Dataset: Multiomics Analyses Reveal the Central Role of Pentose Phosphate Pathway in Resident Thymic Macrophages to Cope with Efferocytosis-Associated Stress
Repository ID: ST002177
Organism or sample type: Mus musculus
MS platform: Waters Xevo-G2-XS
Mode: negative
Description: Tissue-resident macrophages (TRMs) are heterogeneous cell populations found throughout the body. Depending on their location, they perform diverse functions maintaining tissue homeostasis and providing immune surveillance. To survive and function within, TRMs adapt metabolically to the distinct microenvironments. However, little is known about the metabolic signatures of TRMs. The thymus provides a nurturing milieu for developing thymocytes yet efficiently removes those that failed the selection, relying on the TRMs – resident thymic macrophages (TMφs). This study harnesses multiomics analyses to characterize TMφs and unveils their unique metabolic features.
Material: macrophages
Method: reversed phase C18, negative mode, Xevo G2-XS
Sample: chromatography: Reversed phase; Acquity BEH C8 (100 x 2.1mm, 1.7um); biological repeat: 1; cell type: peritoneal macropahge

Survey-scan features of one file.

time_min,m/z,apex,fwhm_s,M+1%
0.12,194.950,1.4e3,11,-
0.16,272.890,1.5e3,14,-
0.31,254.926,1.4e3,16,-
0.42,406.902,1.5e3,18,-
0.44,272.881,1.5e3,6,-
0.53,154.959,6.2e3,21,-
0.57,180.841,1.4e3,8,-
0.62,232.935,2.4e3,18,-
0.64,177.903,2.4e3,17,-
0.65,194.906,2.0e4,20,-
0.65,195.906,2.6e3,18,-
0.67,191.020,3.8e4,5,-
0.73,291.083,1.2e5,3,-
0.87,612.797,2.6e5,6,-
0.87,824.726,1.8e5,5,-
0.87,546.826,1.6e5,6,-
0.87,930.689,1.5e5,5,-
0.87,506.833,9.7e4,6,-
0.87,367.882,6.5e4,5,-
0.87,480.854,5.9e4,6,-
0.87,652.791,4.4e4,5,-
0.88,400.868,6.1e5,6,-
0.88,334.896,3.0e5,6,-
0.88,162.961,2.4e5,7,-
0.88,440.861,1.9e5,6,-
0.88,268.925,1.9e5,6,-
0.88,228.933,1.8e5,7,-
1.03,194.952,1.9e3,13,-
1.05,254.919,1.7e3,12,-
1.21,177.903,1.9e3,16,-
1.23,232.936,1.9e3,11,-
1.23,254.919,1.4e3,14,-
1.23,272.884,1.2e3,7,-
1.32,232.934,2.2e3,38,-
1.36,194.952,1.6e3,45,-
1.36,96.977,1.5e3,63,-
1.38,172.960,8.1e3,62,-
1.40,95.980,1.7e3,66,-
1.41,93.972,1.1e3,6,-
1.45,254.919,1.5e3,35,-
1.47,267.073,1.0e4,4,-
1.53,177.903,2.3e3,44,-
1.65,250.947,2.1e3,87,-
1.67,272.882,1.2e3,20,-
1.73,232.934,2.1e3,17,-
1.75,194.945,1.3e3,9,-
1.86,196.904,1.3e3,10,-
2.03,232.936,1.9e3,29,-
2.08,259.118,3.3e3,5,-
2.11,154.959,6.2e3,139,-
2.11,277.128,5.1e3,4,-
2.16,317.159,3.9e3,5,-
2.19,204.124,1.6e4,5,-
2.19,95.981,1.8e3,6,-
2.26,171.102,5.6e3,5,-
2.37,177.903,2.5e3,32,-
2.39,177.056,2.4e4,6,-
2.43,95.981,1.7e3,10,-
2.44,194.906,1.8e4,58,-
2.46,195.906,2.6e3,40,-
2.71,116.929,1.1e4,75,-
2.71,176.843,3.6e3,61,-
2.86,171.139,2.7e3,8,-
2.86,149.995,2.5e3,14,-
2.86,95.981,2.4e3,12,-
2.87,157.124,1.4e5,6,-
2.92,180.840,2.5e3,14,-
3.02,178.842,6.8e3,105,-
3.04,171.139,1.2e5,5,-
3.07,309.170,2.4e4,4,-
3.19,176.844,3.5e3,13,-
3.19,180.840,2.5e3,10,-
3.19,95.980,2.4e3,10,-
3.20,185.154,2.0e4,4,-
3.29,449.149,2.2e6,3,-
3.31,159.085,1.9e6,4,-
3.35,199.170,2.5e5,4,-
3.39,449.150,2.4e6,3,-
3.42,270.208,6.8e3,4,-
3.54,213.186,3.1e4,5,-
3.55,180.840,2.6e3,12,-
3.68,146.966,1.1e4,40,-
3.70,227.202,9.9e5,5,12
3.72,297.242,8.3e3,4,-
3.80,297.153,2.8e5,7,12
3.82,256.236,7.6e3,10,-
3.85,265.148,1.7e6,4,-
3.87,253.217,4.4e5,5,11
3.88,178.842,5.5e3,4,-
3.90,241.217,4.2e5,4,-
3.97,311.168,7.8e5,6,13
3.97,279.232,1.2e5,4,-
3.99,281.248,1.2e4,7,-
3.99,135.971,1.0e4,55,-
4.02,146.966,1.4e4,11,-
4.08,256.236,4.3e6,4,-
4.08,255.360,9.5e5,3,-
4.14,325.184,8.5e5,5,14
4.20,374.247,4.9e6,5,-
4.23,281.248,5.7e5,4,-
4.30,339.199,5.9e5,5,16
4.32,269.248,1.4e6,5,15
4.55,284.268,3.9e6,4,11
4.55,283.398,6.6e5,4,-
4.55,329.268,2.1e4,4,-
4.68,295.264,3.7e4,5,-
4.68,146.966,1.3e4,16,-
4.75,436.282,9.4e4,3,-
4.76,256.236,7.1e3,10,-
4.88,297.279,1.2e5,7,14
5.01,94.981,9.8e4,34,-
5.01,377.272,3.6e4,17,-
5.03,331.267,9.9e5,32,19
5.13,205.160,2.8e6,3,-
5.21,901.543,4.2e5,4,-
5.21,265.147,1.5e5,57,-
5.21,293.179,3.7e4,12,-
5.23,746.511,9.0e4,15,-
5.23,325.183,6.3e4,57,-
5.23,790.536,6.2e4,15,-
5.23,339.199,5.0e4,12,-
5.23,311.168,4.5e4,12,-
5.24,750.539,5.4e4,10,-
5.28,883.531,1.0e6,4,-
5.38,885.547,4.5e6,4,52
5.41,747.515,6.1e5,4,-
5.44,746.511,3.3e5,3,-
5.52,795.552,2.2e4,10,-
5.59,843.549,4.1e4,16,-
5.69,821.496,1.0e4,5,-
5.74,149.994,6.1e4,45,-
5.74,158.912,7.1e3,13,-
5.84,266.150,1.3e4,28,-
5.84,146.966,7.2e3,11,-
5.84,340.203,5.8e3,9,-
5.86,135.971,1.1e5,59,-
5.86,293.178,2.9e4,33,-
5.86,160.912,6.8e3,12,-
5.87,312.171,6.0e3,7,-
5.89,297.152,8.2e3,11,-
5.91,339.199,3.4e4,34,-
5.96,311.168,3.9e4,39,-
5.98,178.842,2.5e4,27,-
5.98,118.924,1.7e4,36,-
5.98,176.843,1.5e4,24,-
5.98,116.929,1.1e4,32,-
5.98,180.840,9.8e3,15,-
6.06,158.912,5.8e3,8,-
6.24,795.593,1.6e5,3,-
6.24,753.549,1.6e5,3,-
6.24,797.595,8.5e4,3,-
6.31,135.971,1.3e4,9,-
6.35,146.966,2.0e4,23,-
6.41,118.925,2.1e3,13,-
6.42,253.217,9.1e3,4,-
6.57,180.840,3.0e3,54,-
6.67,118.009,3.8e3,26,-
6.67,95.980,2.6e3,79,-
6.74,194.952,3.1e3,75,-
6.77,232.936,4.3e3,46,-
6.77,254.919,2.9e3,62,-
6.83,96.978,2.4e3,71,-
7.09,99.926,1.9e3,38,-
7.20,272.883,2.1e3,48,-
7.33,196.904,2.1e3,40,-
7.51,272.885,1.8e3,8,-
7.73,254.919,1.6e3,59,-
7.83,146.966,1.9e3,30,-
7.99,194.951,1.5e3,12,-
8.11,180.840,1.3e3,37,-
8.13,194.952,1.7e3,21,-
8.36,194.952,1.7e3,21,-
8.74,254.919,1.5e3,12,-
8.82,96.977,1.6e3,76,-
